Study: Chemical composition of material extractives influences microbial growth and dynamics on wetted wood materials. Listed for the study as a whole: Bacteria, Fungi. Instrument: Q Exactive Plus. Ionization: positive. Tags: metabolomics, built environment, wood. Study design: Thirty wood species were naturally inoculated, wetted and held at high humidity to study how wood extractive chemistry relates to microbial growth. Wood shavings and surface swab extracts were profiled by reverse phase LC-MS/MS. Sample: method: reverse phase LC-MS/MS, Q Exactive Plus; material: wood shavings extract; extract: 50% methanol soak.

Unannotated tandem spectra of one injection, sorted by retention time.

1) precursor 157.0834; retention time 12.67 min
DOMINANT (above 50% of base peak): m/z 157.083
MINOR (below 10%): m/z 152.723 115.964 105.415 76.277 74.527 51.893

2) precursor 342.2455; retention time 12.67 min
DOMINANT (above 50% of base peak): m/z 75.026
INTERMEDIATE (10-50%): m/z 301.141 117.073
MINOR (below 10%): m/z 256.210 93.036

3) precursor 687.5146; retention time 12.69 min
DOMINANT (above 50% of base peak): m/z 75.026
INTERMEDIATE (10-50%): m/z 286.220 117.073
MINOR (below 10%): m/z 328.266 304.231 226.180 93.036

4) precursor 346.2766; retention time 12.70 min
DOMINANT (above 50% of base peak): m/z 286.219 75.026
INTERMEDIATE (10-50%): m/z 304.230 117.073
MINOR (below 10%): m/z 287.221 242.229 230.211 93.037 89.042

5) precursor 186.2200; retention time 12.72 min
DOMINANT (above 50% of base peak): m/z 186.221 167.100 143.063 69.045
INTERMEDIATE (10-50%): m/z 168.101 145.059 144.064 75.026 57.070
MINOR (below 10%): m/z 169.096 169.080 103.956 85.101

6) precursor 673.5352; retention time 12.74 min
DOMINANT (above 50% of base peak): m/z 75.026
INTERMEDIATE (10-50%): m/z 286.219 117.073
MINOR (below 10%): m/z 328.266 304.229 93.036

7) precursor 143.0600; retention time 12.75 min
DOMINANT (above 50% of base peak): m/z 143.063
INTERMEDIATE (10-50%): m/z 69.045 61.007
MINOR (below 10%): m/z 75.026 70.013

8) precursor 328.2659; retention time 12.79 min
DOMINANT (above 50% of base peak): m/z 75.026
INTERMEDIATE (10-50%): m/z 286.219 117.073
MINOR (below 10%): m/z 304.229 93.037 89.041

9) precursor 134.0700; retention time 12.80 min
DOMINANT (above 50% of base peak): m/z 73.065
INTERMEDIATE (10-50%): m/z 134.068 105.070 89.060
MINOR (below 10%): m/z 106.073

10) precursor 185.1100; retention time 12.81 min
DOMINANT (above 50% of base peak): m/z 167.100
INTERMEDIATE (10-50%): m/z 185.110 143.063 75.026 69.045
MINOR (below 10%): m/z 169.079 168.102 103.955

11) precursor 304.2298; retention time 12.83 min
DOMINANT (above 50% of base peak): m/z 286.219
INTERMEDIATE (10-50%): m/z 304.230 133.064 75.026
MINOR (below 10%): m/z 287.223 268.116 220.246 161.059

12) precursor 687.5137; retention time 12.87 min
DOMINANT (above 50% of base peak): m/z 75.026
INTERMEDIATE (10-50%): m/z 286.219 117.073
MINOR (below 10%): m/z 328.265 226.180 93.036

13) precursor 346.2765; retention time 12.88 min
DOMINANT (above 50% of base peak): m/z 286.219 75.026
INTERMEDIATE (10-50%): m/z 304.230 117.073
MINOR (below 10%): m/z 287.221 230.211 93.037

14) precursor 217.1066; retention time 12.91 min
DOMINANT (above 50% of base peak): m/z 217.105 173.081 155.070
INTERMEDIATE (10-50%): m/z 111.044
MINOR (below 10%): m/z 210.778 190.784 101.060 83.049

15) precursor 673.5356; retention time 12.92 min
DOMINANT (above 50% of base peak): m/z 75.026
INTERMEDIATE (10-50%): m/z 328.266 304.230 286.219 117.073
MINOR (below 10%): m/z 93.036

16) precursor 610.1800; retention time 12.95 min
DOMINANT (above 50% of base peak): m/z 355.069 285.009 221.084 73.047
INTERMEDIATE (10-50%): m/z 356.069 299.061 281.051 268.978 239.095 149.045
MINOR (below 10%): m/z 400.984 286.010 222.085 91.057

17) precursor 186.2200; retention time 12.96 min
DOMINANT (above 50% of base peak): m/z 186.222 167.100 143.063 69.045
INTERMEDIATE (10-50%): m/z 168.101 145.059 75.026
MINOR (below 10%): m/z 169.080 103.956 71.085 67.021 58.928 57.070

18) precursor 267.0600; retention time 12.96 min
DOMINANT (above 50% of base peak): m/z 220.204 114.888

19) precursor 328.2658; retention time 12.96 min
DOMINANT (above 50% of base peak): m/z 75.026
INTERMEDIATE (10-50%): m/z 286.219 117.073
MINOR (below 10%): m/z 304.230 93.036

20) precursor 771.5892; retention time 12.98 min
DOMINANT (above 50% of base peak): m/z 360.237
INTERMEDIATE (10-50%): m/z 328.265 149.045
MINOR (below 10%): m/z 361.239 350.807 304.230 286.219 261.072 218.982

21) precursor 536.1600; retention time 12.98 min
DOMINANT (above 50% of base peak): m/z 281.050 149.045
INTERMEDIATE (10-50%): m/z 344.978 299.061 282.051 221.085 73.047
MINOR (below 10%): m/z 341.015 300.062

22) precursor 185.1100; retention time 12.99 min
DOMINANT (above 50% of base peak): m/z 167.100 143.063
INTERMEDIATE (10-50%): m/z 185.110 168.102 75.026 69.045
MINOR (below 10%): m/z 169.079

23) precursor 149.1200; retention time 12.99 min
DOMINANT (above 50% of base peak): m/z 73.065 59.049
INTERMEDIATE (10-50%): m/z 121.065 121.028
MINOR (below 10%): m/z 131.049 117.953 103.054 79.889

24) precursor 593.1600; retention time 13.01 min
DOMINANT (above 50% of base peak): m/z 285.010 73.047
INTERMEDIATE (10-50%): m/z 355.070 281.052 268.978 221.084 149.045
MINOR (below 10%): m/z 299.062 286.009 239.094 91.057

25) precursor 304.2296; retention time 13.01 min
DOMINANT (above 50% of base peak): m/z 304.229 286.219
INTERMEDIATE (10-50%): m/z 287.222 133.065
MINOR (below 10%): m/z 250.103 113.977 105.069 75.026 69.070

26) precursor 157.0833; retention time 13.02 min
DOMINANT (above 50% of base peak): m/z 157.083
MINOR (below 10%): m/z 113.574 83.712 82.743 76.351 63.875 57.070 52.831

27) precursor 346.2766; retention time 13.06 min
DOMINANT (above 50% of base peak): m/z 286.219 75.026
INTERMEDIATE (10-50%): m/z 304.230 117.073
MINOR (below 10%): m/z 287.221 242.230 93.037 89.042 76.026

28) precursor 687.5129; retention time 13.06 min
DOMINANT (above 50% of base peak): m/z 75.026
INTERMEDIATE (10-50%): m/z 286.220 117.073
MINOR (below 10%): m/z 328.266 93.036

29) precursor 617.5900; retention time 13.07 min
DOMINANT (above 50% of base peak): m/z 360.062 359.066
INTERMEDIATE (10-50%): m/z 361.064 358.068 290.005 289.007 288.008 287.008 225.077 224.082 223.081 188.953 169.056 146.061

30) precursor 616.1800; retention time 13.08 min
DOMINANT (above 50% of base peak): m/z 360.065 359.065 358.067 357.067 287.007
INTERMEDIATE (10-50%): m/z 289.004 288.007 286.010 284.050 283.049 224.082 223.081 222.085 221.085

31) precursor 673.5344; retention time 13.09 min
DOMINANT (above 50% of base peak): m/z 75.026
INTERMEDIATE (10-50%): m/z 304.230 286.219 117.073
MINOR (below 10%): m/z 328.266 93.037

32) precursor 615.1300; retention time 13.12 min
DOMINANT (above 50% of base peak): m/z 615.138 359.065 358.067 357.067 287.007
INTERMEDIATE (10-50%): m/z 356.069 289.004 288.007 286.009 285.010 283.049 223.081 221.084 149.045

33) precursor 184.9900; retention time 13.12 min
DOMINANT (above 50% of base peak): m/z 167.100 143.063
INTERMEDIATE (10-50%): m/z 75.026 69.045
MINOR (below 10%): m/z 169.079 168.103

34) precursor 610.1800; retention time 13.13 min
DOMINANT (above 50% of base peak): m/z 355.069 285.009 221.084 73.047
INTERMEDIATE (10-50%): m/z 356.069 299.061 281.051 268.978 239.095 149.045
MINOR (below 10%): m/z 400.984 344.975 266.998 222.085

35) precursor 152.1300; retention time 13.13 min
DOMINANT (above 50% of base peak): m/z 73.065
INTERMEDIATE (10-50%): m/z 135.101 117.091 115.964 89.060
MINOR (below 10%): m/z 117.960 88.004 87.952 74.068

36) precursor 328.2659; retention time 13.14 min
DOMINANT (above 50% of base peak): m/z 75.026
INTERMEDIATE (10-50%): m/z 286.219 117.073
MINOR (below 10%): m/z 304.230 93.036

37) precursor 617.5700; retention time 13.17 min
DOMINANT (above 50% of base peak): m/z 360.067 359.066
INTERMEDIATE (10-50%): m/z 361.065 358.069 357.066 303.061 287.009 285.052 239.731 223.083 168.123 103.888

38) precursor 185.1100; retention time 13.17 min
DOMINANT (above 50% of base peak): m/z 167.100 143.063
INTERMEDIATE (10-50%): m/z 185.110 75.026 69.045
MINOR (below 10%): m/z 169.079

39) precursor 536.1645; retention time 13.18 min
DOMINANT (above 50% of base peak): m/z 299.061 281.051 149.045
INTERMEDIATE (10-50%): m/z 73.047
MINOR (below 10%): m/z 344.978 341.016 282.050 242.839 239.096 221.085 160.166

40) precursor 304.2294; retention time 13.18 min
DOMINANT (above 50% of base peak): m/z 304.230 286.220
INTERMEDIATE (10-50%): m/z 133.065 75.026
MINOR (below 10%): m/z 79.977 77.956

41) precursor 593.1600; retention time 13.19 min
DOMINANT (above 50% of base peak): m/z 285.009 73.047
INTERMEDIATE (10-50%): m/z 355.069 299.061 281.051 268.978 221.084 149.045 91.057
MINOR (below 10%): m/z 286.010 239.094

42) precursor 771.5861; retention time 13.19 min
DOMINANT (above 50% of base peak): m/z 360.238
INTERMEDIATE (10-50%): m/z 361.238 328.265 149.045
MINOR (below 10%): m/z 360.281 75.026

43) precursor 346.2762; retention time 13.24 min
DOMINANT (above 50% of base peak): m/z 286.219 75.026
INTERMEDIATE (10-50%): m/z 304.230 117.073
MINOR (below 10%): m/z 287.222 242.230 230.211 93.036 89.042

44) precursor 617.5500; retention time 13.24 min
DOMINANT (above 50% of base peak): m/z 360.068 359.066 357.068
INTERMEDIATE (10-50%): m/z 532.100 471.711 361.064 289.004 287.008 224.083 223.081 144.902 130.911

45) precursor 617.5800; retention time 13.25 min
DOMINANT (above 50% of base peak): m/z 550.905 506.361 360.064 359.066 357.068 289.005 287.007 286.953 277.176 223.081 218.966 150.045 138.884
INTERMEDIATE (10-50%): m/z 153.193

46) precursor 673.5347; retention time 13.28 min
DOMINANT (above 50% of base peak): m/z 75.026
INTERMEDIATE (10-50%): m/z 328.264 286.219 117.073
MINOR (below 10%): m/z 304.230 93.036 89.041

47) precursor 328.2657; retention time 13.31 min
DOMINANT (above 50% of base peak): m/z 75.026
INTERMEDIATE (10-50%): m/z 286.219 117.073
MINOR (below 10%): m/z 304.230 93.036

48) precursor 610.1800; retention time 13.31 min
DOMINANT (above 50% of base peak): m/z 355.069 285.009 221.084 73.047
INTERMEDIATE (10-50%): m/z 356.069 299.061 281.050 268.978 239.094 149.045
MINOR (below 10%): m/z 400.984 286.009 266.999 222.085

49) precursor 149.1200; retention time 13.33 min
DOMINANT (above 50% of base peak): m/z 73.065 59.049
INTERMEDIATE (10-50%): m/z 121.065
MINOR (below 10%): m/z 121.028

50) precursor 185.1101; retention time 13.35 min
DOMINANT (above 50% of base peak): m/z 167.100
INTERMEDIATE (10-50%): m/z 185.110 143.063 75.026 69.045
MINOR (below 10%): m/z 169.079 168.102

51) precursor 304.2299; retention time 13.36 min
DOMINANT (above 50% of base peak): m/z 286.219
INTERMEDIATE (10-50%): m/z 304.230 287.221 133.065 75.026

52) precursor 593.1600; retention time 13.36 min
DOMINANT (above 50% of base peak): m/z 285.009 73.047
INTERMEDIATE (10-50%): m/z 355.069 281.052 268.979 221.084 149.045
MINOR (below 10%): m/z 356.072 286.010 266.999 91.057

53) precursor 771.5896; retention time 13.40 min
DOMINANT (above 50% of base peak): m/z 360.238
INTERMEDIATE (10-50%): m/z 361.240 328.266 149.045
MINOR (below 10%): m/z 286.219 167.055

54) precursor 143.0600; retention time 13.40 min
DOMINANT (above 50% of base peak): m/z 143.063 69.044
INTERMEDIATE (10-50%): m/z 121.338 79.810 77.604 64.357 61.007

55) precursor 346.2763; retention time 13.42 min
DOMINANT (above 50% of base peak): m/z 286.219 75.026
INTERMEDIATE (10-50%): m/z 304.230 117.073 93.037
MINOR (below 10%): m/z 305.232 287.222 242.229

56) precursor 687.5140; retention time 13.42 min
DOMINANT (above 50% of base peak): m/z 75.026
INTERMEDIATE (10-50%): m/z 286.220 117.073
MINOR (below 10%): m/z 328.266 248.237 226.181

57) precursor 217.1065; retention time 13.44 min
DOMINANT (above 50% of base peak): m/z 217.105 173.081 155.070
INTERMEDIATE (10-50%): m/z 111.044
MINOR (below 10%): m/z 173.936 155.941

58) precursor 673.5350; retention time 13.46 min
DOMINANT (above 50% of base peak): m/z 75.026
INTERMEDIATE (10-50%): m/z 286.219 117.073
MINOR (below 10%): m/z 328.266 304.230 93.036

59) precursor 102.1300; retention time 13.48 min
DOMINANT (above 50% of base peak): m/z 102.128
INTERMEDIATE (10-50%): m/z 59.061
MINOR (below 10%): m/z 74.096 70.998 63.917 60.044 58.065

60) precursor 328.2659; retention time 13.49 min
DOMINANT (above 50% of base peak): m/z 75.026
INTERMEDIATE (10-50%): m/z 286.219 117.073
MINOR (below 10%): m/z 304.228 93.037 89.041
